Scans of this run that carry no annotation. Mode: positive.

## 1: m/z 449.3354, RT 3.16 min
+++ over 30% | 59.0637, 367.2821, 449.3380
++ 10 to 30% | 389.2530
+ up to 10% | 104.9913, 137.0234, 307.2400, 315.2227, 389.2737, 408.2213, 408.3497, 432.3216

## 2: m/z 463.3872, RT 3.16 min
+++ over 30% | 59.0630, 301.1288, 320.2910, 380.1831, 385.3479, 428.2988, 445.3723
++ 10 to 30% | 301.1423, 320.3138, 420.3920, 427.2931, 446.1158, 446.4050, 446.4201

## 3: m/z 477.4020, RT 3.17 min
+++ over 30% | 477.3982
++ 10 to 30% | 59.0632, 399.3189, 441.2060
+ up to 10% | 172.1060, 183.9527, 195.1013, 197.0733, 314.2899, 367.1733, 399.3401, 442.2888, 460.2703, 460.3041

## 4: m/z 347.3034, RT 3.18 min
+++ over 30% | 329.3022, 347.3012
++ 10 to 30% | 58.0735, 255.2616, 329.2810, 330.0905
+ up to 10% | 59.0609, 69.0474, 98.9868, 273.2694, 306.2814, 330.1828

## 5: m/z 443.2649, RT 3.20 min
+++ over 30% | 309.2104, 323.2248, 383.2502, 443.2700
+ up to 10% | 324.2368, 341.2373, 383.2896

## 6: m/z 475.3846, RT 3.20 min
+++ over 30% | 59.0645, 475.3820
++ 10 to 30% | 307.1230, 415.2732, 415.3307, 417.3582, 419.2389, 422.2309, 434.1955, 434.2132, 434.3174
+ up to 10% | 89.1154, 145.9703, 387.3256

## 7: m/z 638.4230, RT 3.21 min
+++ over 30% | 638.4236
++ 10 to 30% | 59.0631, 582.2423
+ up to 10% | 339.2869, 367.3025, 385.3415, 525.1700, 526.1780, 526.2066, 581.2400, 603.5389, 621.2869, 621.3127, 621.3347

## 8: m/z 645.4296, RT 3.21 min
+++ over 30% | 301.1382
++ 10 to 30% | 367.2802, 585.3995
+ up to 10% | 361.1534, 475.4298, 525.2492

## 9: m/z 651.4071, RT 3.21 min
+++ over 30% | 367.2769, 651.4014
++ 10 to 30% | 399.3069, 593.3672, 595.2579
+ up to 10% | 59.0621, 59.0701, 184.0707, 307.1873, 307.2372, 307.2606, 399.2900, 510.3855, 591.5052

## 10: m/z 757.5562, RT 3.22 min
+++ over 30% | 413.2623
++ 10 to 30% | 698.4057, 721.5159
+ up to 10% | 377.1754, 390.3118, 538.2449, 539.2540, 574.4256, 574.4520, 698.4722, 721.4992

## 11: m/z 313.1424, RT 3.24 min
+++ over 30% | 91.0554, 149.0218, 313.1423
++ 10 to 30% | 205.0841
+ up to 10% | 59.0645, 123.0743, 127.0876, 151.0864, 184.0944, 212.1279, 239.0671, 296.1887

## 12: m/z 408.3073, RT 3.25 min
+++ over 30% | 221.1735, 250.1763, 266.1710, 362.2999, 408.3053
++ 10 to 30% | 81.0200, 206.1497, 220.1652
+ up to 10% | 94.0262, 149.0221, 164.1025, 178.1191, 222.1814, 294.1649

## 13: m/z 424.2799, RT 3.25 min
+++ over 30% | 237.1463, 323.2250, 424.2796
++ 10 to 30% | 383.2465
+ up to 10% | 96.9930, 222.1249, 266.1507, 310.1407, 341.2376, 364.2492, 378.2788, 383.2877

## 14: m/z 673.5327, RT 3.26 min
+++ over 30% | 329.2415, 673.5334
++ 10 to 30% | 367.2821, 613.4965
+ up to 10% | 389.2560, 400.2445, 532.4114, 638.4814

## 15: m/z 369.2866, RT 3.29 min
+++ over 30% | 324.3235, 369.2908
++ 10 to 30% | 351.3009
+ up to 10% | 176.1530, 228.1967, 229.2013, 243.2008, 268.1703, 301.1418, 309.2296, 351.3356

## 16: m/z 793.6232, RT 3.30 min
+++ over 30% | 408.3060, 793.6174
++ 10 to 30% | 221.1738, 250.1768, 362.3014
+ up to 10% | 206.1518, 220.1674, 222.1810, 249.1683, 266.1707, 294.1677, 391.2856, 730.4449, 776.6037

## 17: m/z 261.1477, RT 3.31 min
+++ over 30% | 98.9756, 99.9819, 158.9966, 160.0015, 227.1669, 244.1874
++ 10 to 30% | 141.0013, 180.1697, 200.0219, 227.1579
+ up to 10% | 159.0344, 181.1638, 201.0472

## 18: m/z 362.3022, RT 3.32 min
+++ over 30% | 327.2873, 345.2993, 362.3039
++ 10 to 30% | 253.2518
+ up to 10% | 71.0871, 83.0848, 123.1120, 271.2554, 277.2168, 295.2191, 327.2565, 344.3130, 345.1596, 345.2370

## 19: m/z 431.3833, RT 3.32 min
+++ over 30% | 431.3831
++ 10 to 30% | 244.1880
+ up to 10% | 173.1326, 175.1429, 181.1563, 193.1577, 198.1871, 211.1705, 227.1691, 228.1958, 244.2527, 386.3425, 413.3021, 413.3308

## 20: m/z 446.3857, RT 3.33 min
+++ over 30% | 446.3846
++ 10 to 30% | 59.0630, 405.2318
+ up to 10% | 60.0593, 60.0675, 60.0894, 88.1142, 326.2307, 386.2537, 401.3328, 405.3223, 411.3560, 429.2943, 429.3148

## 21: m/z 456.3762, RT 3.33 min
+++ over 30% | 415.2735
++ 10 to 30% | 71.0641, 355.2126, 398.2891, 439.3155
+ up to 10% | 180.0987, 295.1864, 302.8892, 313.1952, 344.9355, 398.3483

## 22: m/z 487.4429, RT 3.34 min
+++ over 30% | 102.1281, 487.4431
++ 10 to 30% | 97.0743, 329.2381, 427.3343
+ up to 10% | 59.0664, 88.1182, 101.1114, 301.1366, 307.2501, 329.2510, 367.2840, 452.3490, 469.3692

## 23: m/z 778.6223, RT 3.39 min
+++ over 30% | 371.3148, 388.3415, 391.2805, 408.2954, 778.6210
++ 10 to 30% | 149.0229, 241.1800
+ up to 10% | 129.0531, 142.1342, 184.0706, 250.1812, 279.1546, 593.5560, 743.4470

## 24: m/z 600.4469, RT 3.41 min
+++ over 30% | 600.4477
++ 10 to 30% | 177.0911, 415.2463
+ up to 10% | 133.0664, 210.0794, 327.1764, 425.3293, 453.3620, 499.2969, 499.3126, 541.3150, 541.3424, 582.2704, 583.4444

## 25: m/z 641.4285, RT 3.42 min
+++ over 30% | 219.1733, 641.4259
+ up to 10% | 203.1427, 301.1341, 363.2522, 624.3887

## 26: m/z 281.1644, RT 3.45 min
+++ over 30% | 149.0216, 150.0257, 151.0269
++ 10 to 30% | 207.0877, 281.1617
+ up to 10% | 84.0833, 98.9707, 121.0269, 122.0307, 123.0339, 126.0941, 205.0835, 206.0890, 263.2354

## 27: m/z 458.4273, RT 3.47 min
+++ over 30% | 59.0628, 88.1136, 315.1747, 398.2970, 423.3613, 440.3526, 458.4305
++ 10 to 30% | 133.0875, 247.2088, 397.2964, 441.2723, 441.3290, 441.3708
+ up to 10% | 355.3325

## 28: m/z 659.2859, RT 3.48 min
+++ over 30% | 659.2905
+ up to 10% | 129.1033, 133.0837, 177.1169, 269.1361, 341.3414, 524.8215, 642.3309, 650.9636

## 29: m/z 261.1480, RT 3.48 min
+++ over 30% | 98.9761, 140.0015
++ 10 to 30% | 99.9730, 124.1105, 160.0304, 178.0962, 200.9678, 226.1410

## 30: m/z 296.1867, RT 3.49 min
+++ over 30% | 149.0231
++ 10 to 30% | 205.0852, 279.1597
+ up to 10% | 121.0277

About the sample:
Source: Homo sapiens
This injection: dose: 200 uM; treatment: BSA-oleic acid; genotype: scrambled control; strain: HuH-7_Lok; medium: delipidated serum DMEM; method: positive mode QTOF; time: 24 hours; material: cells
Data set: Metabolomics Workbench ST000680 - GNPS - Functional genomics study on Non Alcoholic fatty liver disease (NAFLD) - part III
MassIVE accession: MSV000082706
